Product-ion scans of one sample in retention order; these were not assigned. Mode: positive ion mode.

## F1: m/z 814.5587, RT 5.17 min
814.5495, 1000
671.5022, 664
339.2880, 653
361.2745, 454
797.5240, 377
779.5194, 142
625.5142, 119
184.0727, 68
796.5365, 40
761.5096, 37
385.2719, 36
269.2263, 23
313.2743, 22
780.5604, 20

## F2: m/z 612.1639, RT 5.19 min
281.0507, 1000
355.0696, 717
612.1594, 633
297.0808, 573
223.0639, 214
595.1359, 212
207.0315, 132
299.0623, 86
267.0010, 72
373.0819, 50
371.1027, 48
265.0199, 31

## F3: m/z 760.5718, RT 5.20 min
760.5760, 1000
549.4875, 303
184.0728, 149
313.2743, 87
311.2570, 74
575.5059, 54
567.4971, 44
339.2895, 41
619.4724, 36
285.2413, 28
487.2896, 12
601.5151, 10
515.3289, 7
547.7348, 6

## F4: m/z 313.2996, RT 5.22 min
149.0230, 1000
91.0554, 637
313.2985, 607
205.0853, 353
267.2649, 75
82.0725, 63
248.2395, 52
249.2581, 47
296.1966, 46
239.0696, 41
71.0909, 34
121.0965, 33
93.0772, 32
254.1220, 32

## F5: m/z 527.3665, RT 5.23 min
527.3729, 1000
467.3440, 87
342.1824, 45

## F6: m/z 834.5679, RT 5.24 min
834.5665, 1000
649.5193, 531
313.2746, 524
641.5153, 185
311.2373, 97
385.2743, 96
489.3073, 66
623.5029, 55
561.3069, 49
293.2269, 46
817.5465, 17
227.1806, 13
239.2379, 12
184.0734, 12

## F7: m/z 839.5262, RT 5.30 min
839.5226, 1000
663.4924, 224
650.5201, 112
623.5042, 33
184.0735, 16
649.5105, 11
752.5247, 9
386.2731, 9
822.5457, 9
822.5027, 8
511.2724, 8
627.5242, 7
385.2653, 7
340.2970, 6

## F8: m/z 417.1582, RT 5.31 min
417.1536, 1000
223.0494, 204
335.1725, 145
361.0934, 111
271.2010, 110
147.1138, 101
279.0992, 70
159.0826, 69
335.1971, 46
215.1443, 37
91.0543, 24
165.0320, 21
279.1157, 14

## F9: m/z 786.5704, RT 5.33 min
786.5738, 1000
575.5033, 629
339.2896, 256
601.5118, 179
311.2582, 178
313.2742, 99
593.5107, 96
337.2740, 88
600.5064, 69
184.0733, 58
515.3215, 31
599.5004, 17

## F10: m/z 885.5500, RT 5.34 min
885.5410, 1000
625.5164, 969
627.5412, 248
700.5305, 184
809.5831, 142
800.5054, 102
623.5010, 90
616.1745, 90
827.6041, 89
868.5802, 89
339.2968, 57
868.5497, 46
625.5627, 39
144.0654, 37

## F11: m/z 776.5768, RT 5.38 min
776.5743, 1000
184.0727, 161
371.1005, 96
355.0705, 90
576.5083, 76
445.1233, 58
429.0869, 55
281.0506, 46
593.4506, 43
717.4507, 41
341.0179, 40
617.1810, 37
503.1110, 35
759.5347, 32

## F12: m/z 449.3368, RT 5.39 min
449.3427, 1000
431.3827, 774
59.0636, 355
432.3754, 125
165.0874, 119
166.0946, 106
167.0954, 81
429.3812, 50
206.1266, 35
164.0823, 31
414.3759, 29
123.1167, 16

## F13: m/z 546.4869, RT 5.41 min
546.4879, 1000
100.1135, 554
528.3368, 39
83.0870, 34
323.2048, 19
429.3739, 18
55.0578, 15
511.4507, 11

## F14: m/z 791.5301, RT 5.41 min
791.5266, 1000
602.5200, 621
615.4945, 189
774.5368, 68
601.5172, 59
648.5060, 44
650.5211, 29
773.5272, 21
184.0738, 16
429.3724, 13

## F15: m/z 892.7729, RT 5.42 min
429.3724, 1000
165.0908, 537
892.7742, 350
446.3990, 196

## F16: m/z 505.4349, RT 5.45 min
505.4366, 1000
59.0640, 536
429.3838, 94
447.3714, 75
428.3541, 24
219.1743, 23
487.3708, 17
117.0339, 17
165.0894, 15

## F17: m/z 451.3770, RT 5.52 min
451.3776, 1000
409.3296, 375
391.3166, 165
151.0764, 144
177.0923, 144
165.0930, 141
293.2106, 109
321.2415, 82
247.1737, 80
205.1221, 73
307.2305, 72
251.1676, 71
265.1829, 68
373.3109, 67

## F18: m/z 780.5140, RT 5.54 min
184.0733, 1000
639.4976, 762
185.0762, 250
186.0764, 81
621.4799, 70
313.2752, 64
721.4785, 60
762.5046, 58
597.4827, 51

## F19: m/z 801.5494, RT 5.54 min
219.1741, 1000
801.5481, 552
784.5231, 361
203.1432, 93
728.4627, 83
672.4005, 21

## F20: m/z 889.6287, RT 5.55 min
759.5707, 1000
807.5025, 616
802.5338, 532
871.6256, 354
612.5420, 262
848.4453, 214
184.0731, 117
872.5684, 113
774.5656, 96
831.5506, 79
829.4839, 71
429.3788, 60
104.0708, 48
682.5337, 45

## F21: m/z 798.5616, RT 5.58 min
798.5583, 1000
613.5182, 163
184.0734, 118
327.2884, 16
780.5585, 12
739.4869, 10
623.4995, 9
460.2531, 9
459.2496, 9
615.4924, 5

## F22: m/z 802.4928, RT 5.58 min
219.1741, 1000
220.1774, 681
785.5272, 393
729.4652, 73
203.1434, 66
184.0736, 26
204.1471, 25

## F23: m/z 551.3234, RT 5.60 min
551.3286, 1000
439.2027, 919
495.2673, 631
383.1404, 427
327.0758, 397
469.3561, 60
230.1812, 50
534.4090, 43
251.0545, 39
362.2792, 23
229.1737, 21
229.1853, 21
437.8059, 19

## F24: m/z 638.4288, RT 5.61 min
621.3093, 1000
638.4362, 401
509.1861, 212
565.2405, 159
88.1137, 93
453.1249, 74
279.1148, 59
335.1769, 41
339.2906, 32
223.0510, 28
271.2071, 27
397.0671, 23

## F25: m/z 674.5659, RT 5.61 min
389.2679, 1000
371.2582, 902
353.2479, 636
614.1789, 341
657.5533, 284
616.1807, 224
639.4951, 220
335.2393, 154
639.5288, 125
325.2541, 122
307.2487, 110
313.2717, 99
361.2677, 89
429.3666, 86

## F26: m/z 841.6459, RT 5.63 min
754.5352, 1000
624.5074, 257
184.0735, 168
783.5766, 130
841.6404, 118
625.5200, 99
824.5413, 63
623.5062, 55
339.2921, 37
781.5094, 31
764.4774, 29
764.5076, 25
627.5230, 24
652.5443, 21

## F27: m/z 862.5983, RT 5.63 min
804.5523, 1000
862.5959, 410
184.0739, 154
677.5436, 36
649.5182, 30
669.5500, 29
339.2859, 27
827.5237, 25
775.5679, 23
651.5427, 23
802.5262, 20

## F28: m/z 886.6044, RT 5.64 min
828.5453, 1000
701.5419, 553
626.5110, 482
103.0883, 289
755.5377, 260
184.0784, 260
826.5393, 246
643.4797, 234
540.3026, 220
828.5973, 186
801.5389, 163
625.5019, 141
624.5060, 121
618.1776, 120

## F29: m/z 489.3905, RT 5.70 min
489.3959, 1000
429.3735, 724
177.0920, 140
165.0947, 80
383.3737, 66
131.0884, 51
401.3776, 47
191.1448, 46
163.0773, 42
205.1277, 41
345.2804, 39
317.2433, 37
291.2369, 31
149.0957, 31

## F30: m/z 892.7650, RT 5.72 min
805.5571, 1000
615.5334, 269
429.3745, 139
804.5571, 128
184.0740, 104
165.0902, 80
875.5745, 38
446.4030, 33
834.6066, 28

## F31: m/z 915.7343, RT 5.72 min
469.3668, 1000
915.7341, 169
857.5686, 149
856.6089, 105
857.5999, 63
731.5176, 59
184.0748, 42
623.5070, 39
649.5177, 36
898.5971, 33
880.5715, 32
857.6382, 30
828.5333, 22
132.1387, 20

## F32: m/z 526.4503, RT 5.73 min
491.4097, 1000
337.2746, 476
229.1802, 385
339.2899, 198
311.2589, 112
509.4145, 109
227.1652, 84
341.1770, 46
155.1420, 44
491.4683, 31
263.2388, 28
81.0720, 26
95.0878, 24
283.2278, 24

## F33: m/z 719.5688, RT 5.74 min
576.5062, 1000
719.5657, 602
184.0734, 179
575.5030, 76
702.5138, 73

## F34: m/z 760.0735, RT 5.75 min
184.0725, 1000
575.5032, 86
619.4766, 83
632.1744, 66
601.5151, 55
185.0771, 50
619.5268, 34
758.1345, 32
341.2994, 27
86.0985, 26

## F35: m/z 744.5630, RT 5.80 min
601.5094, 1000
727.5177, 116
600.5042, 91
184.0735, 62
599.5014, 57
603.5348, 36
314.2777, 35
313.2732, 24

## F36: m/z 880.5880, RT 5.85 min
603.5336, 1000
880.5832, 621
863.5610, 112
184.0736, 85

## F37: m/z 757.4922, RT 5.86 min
184.0728, 1000
185.0755, 409
125.0004, 84
755.1304, 79
86.0983, 35
495.3282, 24

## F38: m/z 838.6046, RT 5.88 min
653.5417, 1000
780.5521, 318
652.5378, 219
651.5338, 117
184.0726, 50
830.5685, 40
697.5165, 36

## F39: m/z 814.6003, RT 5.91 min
756.5536, 1000
629.5413, 743
184.0739, 157
628.5380, 153
627.5351, 94
603.5342, 92
339.2909, 61
342.3101, 43
341.3069, 33
343.3129, 23

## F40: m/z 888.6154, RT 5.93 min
830.5696, 1000
888.6216, 181
184.0742, 105
757.5582, 35
628.5361, 21

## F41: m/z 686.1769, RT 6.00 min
355.0702, 1000
686.1822, 870
371.1028, 578
281.0515, 270
223.0648, 107
297.0834, 107
266.9978, 94
429.0890, 84
207.0337, 55
373.0845, 55
341.0196, 41
669.1519, 30

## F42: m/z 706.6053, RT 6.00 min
184.0740, 1000
185.0771, 434
186.0784, 348
688.5754, 48
187.0818, 46
124.9999, 27

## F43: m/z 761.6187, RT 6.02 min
703.5754, 1000
184.0740, 547
185.0778, 63
620.4726, 49

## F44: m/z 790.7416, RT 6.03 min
649.5103, 1000
369.3522, 796
404.3895, 275
184.0736, 113
648.5067, 99
607.4717, 65
731.4586, 64
647.5024, 62
756.5507, 54
782.5704, 44
757.5590, 42
605.5406, 27
703.5780, 26

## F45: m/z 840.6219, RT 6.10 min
782.5684, 1000
184.0734, 145
655.5576, 31

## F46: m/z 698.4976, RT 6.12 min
681.4680, 1000
698.4982, 438
119.0855, 207
413.3231, 49
547.3898, 27
681.3521, 25

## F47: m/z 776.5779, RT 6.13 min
776.5746, 1000
635.5040, 430
184.0734, 150
758.5732, 9

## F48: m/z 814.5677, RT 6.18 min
806.5654, 1000
629.5485, 244
184.0724, 107
673.5151, 67

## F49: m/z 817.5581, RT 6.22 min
806.5668, 1000
184.0730, 281
807.5760, 274
645.4832, 177
769.4725, 143
809.5840, 128
808.5750, 127
810.5903, 64
759.5679, 39
632.5559, 34
783.5736, 29
185.0757, 28
623.4990, 26
758.5621, 25

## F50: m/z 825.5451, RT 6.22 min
825.5448, 1000
184.0728, 127
550.3287, 109
478.3345, 92
697.4180, 86
623.5082, 62
628.5364, 44
766.5306, 44
806.5743, 38
782.5726, 37
478.3176, 37
551.3237, 31
550.3121, 31
712.2831, 28

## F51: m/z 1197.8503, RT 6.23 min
806.5682, 1000
807.5735, 564
782.5683, 495
783.5753, 315
184.0737, 80
784.5828, 56
1197.8414, 35
758.5548, 33
808.5784, 27

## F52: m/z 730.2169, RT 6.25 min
184.0735, 1000
589.5071, 780
588.5131, 257
587.5112, 71
185.0761, 43
588.5428, 29
587.4921, 29
86.0994, 22
326.2780, 21
712.5803, 21

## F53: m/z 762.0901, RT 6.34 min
184.0734, 1000
185.0767, 397
186.0777, 326
187.0806, 55
125.0005, 41
758.5675, 21

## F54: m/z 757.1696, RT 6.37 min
184.0733, 1000
740.5203, 146
599.5097, 97
185.0782, 86
576.5165, 44
496.3368, 25
125.0031, 24

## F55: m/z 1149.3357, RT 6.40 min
758.5668, 1000
782.5656, 413
781.5613, 167
759.5688, 165
780.5466, 97
184.0711, 84
1149.3492, 80
760.5848, 48
599.4976, 38
721.4868, 34
791.5630, 27

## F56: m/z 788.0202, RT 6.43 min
184.0730, 1000
185.0769, 365
186.0779, 297
647.5059, 46
125.0001, 38

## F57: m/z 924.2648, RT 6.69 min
924.2682, 1000
355.0716, 338
429.0871, 283
371.1039, 261
445.1192, 160
341.0201, 116
889.2269, 103
281.0516, 70
784.5926, 50
809.6007, 45
297.0875, 39
266.9980, 38
503.1089, 34
519.1354, 33

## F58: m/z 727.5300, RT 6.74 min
727.5389, 1000
586.5251, 209
362.2758, 139
363.2831, 100
364.2788, 95
365.2664, 89
366.2695, 70
361.2734, 57
709.5322, 44
585.5311, 39
367.2646, 37
585.4995, 29
279.2689, 20
584.5323, 17

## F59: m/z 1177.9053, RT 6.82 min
760.5829, 1000
761.5843, 555
834.5975, 543
835.6023, 332
184.0727, 119
762.5914, 47
836.6113, 42

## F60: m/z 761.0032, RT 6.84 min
184.0728, 1000
125.0004, 77
86.0984, 35
758.1509, 26
185.0755, 21

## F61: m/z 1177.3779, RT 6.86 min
760.5812, 1000
834.5937, 563
761.5844, 169
835.6063, 94
184.0720, 89
782.5785, 35
762.5745, 26

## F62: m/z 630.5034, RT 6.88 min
630.5115, 1000
285.2434, 878
595.4736, 444
613.4837, 295
385.2732, 234
311.2512, 172
293.2315, 83
309.2374, 76
311.2321, 69
243.2130, 55
257.1802, 50
213.1667, 49
361.2793, 45
267.2091, 40

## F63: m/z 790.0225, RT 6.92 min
184.0732, 1000
185.0762, 393
186.0782, 268
649.5166, 68
125.0016, 45
787.6019, 38
787.0916, 37
187.0820, 31

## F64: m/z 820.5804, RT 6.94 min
820.5823, 1000
679.5558, 619
811.6000, 274
812.6051, 230
651.5327, 215
810.5992, 132
184.0727, 121
813.6061, 83
678.5521, 65
677.5468, 36

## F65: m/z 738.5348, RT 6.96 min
738.5428, 1000
361.2746, 406
378.2784, 294
597.5213, 144
484.2838, 55
293.2823, 33
269.2339, 28
203.1772, 18
720.5283, 17
280.3048, 16
577.4929, 15
213.1586, 9
203.1488, 9

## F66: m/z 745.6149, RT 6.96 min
604.5364, 1000
603.5343, 103

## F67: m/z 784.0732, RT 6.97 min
184.0726, 1000
604.5378, 71
760.5823, 41
185.0741, 38
125.0016, 27
762.5933, 23

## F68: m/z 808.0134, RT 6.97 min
787.5986, 1000
786.6017, 626
184.0725, 407
788.6044, 321
652.5343, 68
185.0765, 30
749.5181, 20

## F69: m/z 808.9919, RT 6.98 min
184.0735, 1000
788.5972, 323
749.5038, 316
789.6078, 250
625.5154, 242
787.6099, 180
786.5879, 156
603.5308, 101
787.5873, 101
750.5010, 95
786.6182, 94
185.0770, 84
749.5414, 69
764.4687, 67

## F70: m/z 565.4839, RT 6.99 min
547.4696, 1000
311.2567, 393
283.2062, 377
262.2520, 322
285.2426, 296
547.5369, 284
337.2674, 175
191.1339, 84
265.2710, 82
263.2481, 79
337.2881, 71
199.1201, 57
339.2859, 56
95.0896, 53

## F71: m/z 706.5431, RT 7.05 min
706.5341, 1000
565.5180, 532
385.2726, 236
361.2734, 236
689.5090, 101
671.4987, 75
184.0734, 60
311.2360, 31
269.2284, 29
203.1787, 28
131.0861, 24
239.2340, 24
287.2332, 22
135.1174, 22

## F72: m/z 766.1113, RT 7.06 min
625.5123, 1000
628.5367, 645
745.5574, 601
604.5332, 596
627.5331, 538
603.5323, 476
744.5533, 335
746.5612, 334
605.5307, 221
723.4904, 180
624.5054, 166
629.5334, 141
744.5166, 78
164.0091, 71

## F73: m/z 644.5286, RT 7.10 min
644.5211, 1000
299.2579, 975
385.2748, 210
627.4983, 169
311.2370, 126
609.4845, 118
293.2267, 73
339.2890, 26
459.2788, 26
243.2287, 24

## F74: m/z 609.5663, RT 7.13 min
574.4894, 1000
338.2776, 526
337.2739, 402
312.2619, 364
311.2584, 353
592.5005, 259
340.2928, 42
339.2898, 36
263.2364, 24
264.2400, 23

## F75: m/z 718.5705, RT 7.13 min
718.5649, 1000
577.5185, 779
184.0735, 223

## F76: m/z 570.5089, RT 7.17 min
535.4695, 1000
570.5087, 190
299.2584, 109
311.2573, 82
297.2446, 68
553.4839, 58
271.2257, 54
285.2396, 53
339.2872, 53
313.2742, 51
325.2686, 29
283.2332, 24

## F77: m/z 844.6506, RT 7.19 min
786.5983, 1000
844.6454, 245
184.0735, 149

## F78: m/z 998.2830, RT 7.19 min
998.2836, 1000
355.0710, 303
371.0993, 268
429.0952, 189
445.1186, 153
281.0520, 143
503.1092, 102
963.2635, 89
963.2328, 87
786.6052, 76
341.0231, 76
519.1422, 53
297.0856, 40
266.9959, 38

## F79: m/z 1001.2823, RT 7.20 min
1001.2910, 1000
371.1043, 113
356.0713, 109
355.0704, 67
373.0999, 66
432.0829, 59
372.0997, 59
445.1101, 49
506.0958, 49
447.1165, 44
281.0504, 43
430.0925, 42
966.2578, 36
431.0823, 34

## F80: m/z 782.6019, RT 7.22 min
641.5488, 1000
184.0728, 170
355.3205, 105

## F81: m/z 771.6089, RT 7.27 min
630.5513, 1000
629.5491, 125

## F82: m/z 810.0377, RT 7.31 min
184.0733, 1000
750.5077, 48
626.5233, 27

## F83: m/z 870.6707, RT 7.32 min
812.6157, 1000
870.6678, 164
184.0737, 106

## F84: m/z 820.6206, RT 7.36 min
820.6165, 1000
184.0733, 172
679.5651, 150
812.6165, 25
762.5955, 20

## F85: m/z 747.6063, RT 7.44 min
606.5515, 1000
605.5497, 171
184.0734, 67

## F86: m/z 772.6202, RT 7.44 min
631.5628, 1000
184.0727, 240

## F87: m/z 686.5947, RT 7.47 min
340.2945, 1000
341.2977, 561
339.2909, 555
669.5365, 382
651.5273, 235
386.2793, 168
387.2816, 146
312.2413, 96
385.2757, 65
294.2318, 62
311.2390, 57
313.2452, 51
293.2278, 43
295.2354, 28

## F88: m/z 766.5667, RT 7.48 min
625.5212, 1000
184.0745, 956
361.2760, 173
389.3043, 150
406.3079, 126
186.0789, 117
185.0793, 93
762.6002, 72
378.2761, 58
339.2892, 55
575.5079, 45
623.5027, 34
368.1985, 32

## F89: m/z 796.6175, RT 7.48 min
796.6071, 1000
655.5661, 759
184.0744, 169
788.6193, 48
369.3374, 22

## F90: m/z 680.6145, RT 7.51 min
663.4531, 1000
607.3906, 311
495.2651, 239
551.3288, 236
439.2063, 49

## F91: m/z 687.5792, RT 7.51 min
670.5457, 1000
341.2963, 920
340.2924, 819
652.5312, 713
342.2995, 373
339.2899, 370
338.2776, 183
337.2749, 181
387.2808, 173
390.3070, 158
386.2762, 127
389.3064, 102
388.2870, 101
312.2401, 95

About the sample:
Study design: Mice fed a 5% ethanol diet for 10 days were injected with adenovirus expressing shRNA against Bmal1 or a control shRNA (Lacz) to test how Bmal1 knockdown affects liver metabolism. Liver tissue from each group was pooled. Pooled plasma, lipid standards and pooled experiment samples served as QC and standards.
Sample: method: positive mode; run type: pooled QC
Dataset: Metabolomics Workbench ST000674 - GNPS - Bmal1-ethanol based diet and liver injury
